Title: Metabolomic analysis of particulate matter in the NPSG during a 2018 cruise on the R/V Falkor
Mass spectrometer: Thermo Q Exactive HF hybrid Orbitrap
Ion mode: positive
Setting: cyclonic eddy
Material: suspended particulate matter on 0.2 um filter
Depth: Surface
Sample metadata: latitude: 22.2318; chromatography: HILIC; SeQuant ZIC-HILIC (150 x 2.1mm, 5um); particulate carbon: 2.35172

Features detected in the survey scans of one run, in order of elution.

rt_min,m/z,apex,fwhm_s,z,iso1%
13.19,472.879,1.1e5,37,-,-
13.19,596.996,1.1e5,24,-,-
13.19,368.958,1.1e5,33,-,-
13.19,711.991,1.1e5,22,-,-
13.19,213.099,1.1e5,67,-,-
13.19,335.964,1.0e5,33,-,-
13.19,817.850,8.9e4,27,-,-
13.19,512.879,8.7e4,24,-,-
13.19,563.893,8.5e4,24,-,-
13.19,264.032,8.1e4,54,-,-
13.19,537.893,8.1e4,24,-,-
13.19,239.018,7.7e4,51,-,-
13.19,823.490,7.4e4,8,-,-
13.19,462.979,7.4e4,13,-,-
13.19,462.929,5.0e4,8,-,-
13.19,237.112,4.8e4,11,-,-
13.21,73.532,1.9e5,25,-,-
13.21,82.538,1.6e5,31,-,-
13.21,134.027,1.5e5,25,-,-
13.21,585.875,1.1e5,26,-,-
13.21,690.970,1.0e5,20,-,-
13.21,596.000,7.2e4,14,-,-
13.21,827.946,6.6e4,12,-,-
13.21,182.045,5.3e4,6,-,-
13.22,109.076,1.5e5,6,-,-
13.22,117.103,8.1e4,16,-,-
13.24,227.389,5.4e4,25,-,-
13.25,551.873,1.3e5,34,-,-
13.25,568.836,9.5e4,31,-,-
13.25,404.987,8.3e4,56,-,-
13.25,278.012,7.9e4,54,-,-
13.25,279.961,6.7e4,43,-,-
13.25,228.131,6.7e4,24,-,-
13.25,297.170,5.7e4,6,-,-
13.27,511.895,2.5e5,34,1,31
13.27,89.071,2.4e5,5,-,-
13.27,161.970,2.3e5,57,-,-
13.27,103.087,2.2e5,6,-,-
13.27,122.547,2.1e5,65,-,-
13.27,69.045,1.7e5,310,-,-
